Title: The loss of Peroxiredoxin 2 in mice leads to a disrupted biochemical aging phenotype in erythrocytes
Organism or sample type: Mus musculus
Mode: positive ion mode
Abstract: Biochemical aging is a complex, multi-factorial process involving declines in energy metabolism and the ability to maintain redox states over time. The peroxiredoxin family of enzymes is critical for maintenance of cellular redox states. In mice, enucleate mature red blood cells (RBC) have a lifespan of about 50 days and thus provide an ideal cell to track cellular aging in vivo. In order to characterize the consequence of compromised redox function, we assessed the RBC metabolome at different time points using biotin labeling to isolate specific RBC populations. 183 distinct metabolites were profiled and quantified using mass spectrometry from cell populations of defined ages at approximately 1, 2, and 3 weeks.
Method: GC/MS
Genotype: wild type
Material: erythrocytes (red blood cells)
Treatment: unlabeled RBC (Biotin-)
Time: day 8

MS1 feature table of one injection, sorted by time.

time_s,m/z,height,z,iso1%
602,127.0,2.7e5,-,-
602,77.0,2.6e5,-,-
602,58.1,2.4e5,-,-
602,124.5,2.4e5,-,-
602,89.1,2.3e5,-,-
602,71.1,2.2e5,-,-
602,210.1,2.0e5,-,-
602,117.1,2.0e5,-,-
602,328.2,1.8e5,1,31
602,115.2,1.7e5,-,-
602,116.0,1.6e5,-,-
602,102.1,1.6e5,-,-
602,214.2,1.5e5,-,-
602,91.0,1.5e5,-,-
602,134.1,1.4e5,-,-
602,196.1,1.3e5,-,-
602,176.2,1.3e5,-,-
602,174.1,1.3e5,-,-
602,70.1,1.2e5,-,-
602,57.1,1.2e5,-,-
602,90.2,1.2e5,-,-
602,238.1,1.1e5,-,-
602,85.1,1.0e5,-,-
602,285.1,1.0e5,1,29
602,98.2,9.8e4,-,-
602,189.0,9.4e4,-,-
602,314.2,9.3e4,-,-
602,118.2,9.3e4,-,-
602,129.1,9.3e4,-,-
602,60.2,9.1e4,-,-
602,193.2,9.1e4,-,-
602,61.2,8.9e4,-,-
602,128.1,8.4e4,-,-
602,297.4,7.7e4,-,-
602,143.8,7.6e4,-,-
602,194.1,7.4e4,-,-
602,137.1,7.3e4,-,-
602,240.2,7.1e4,-,-
602,221.9,7.1e4,-,-
602,169.1,7.0e4,-,-
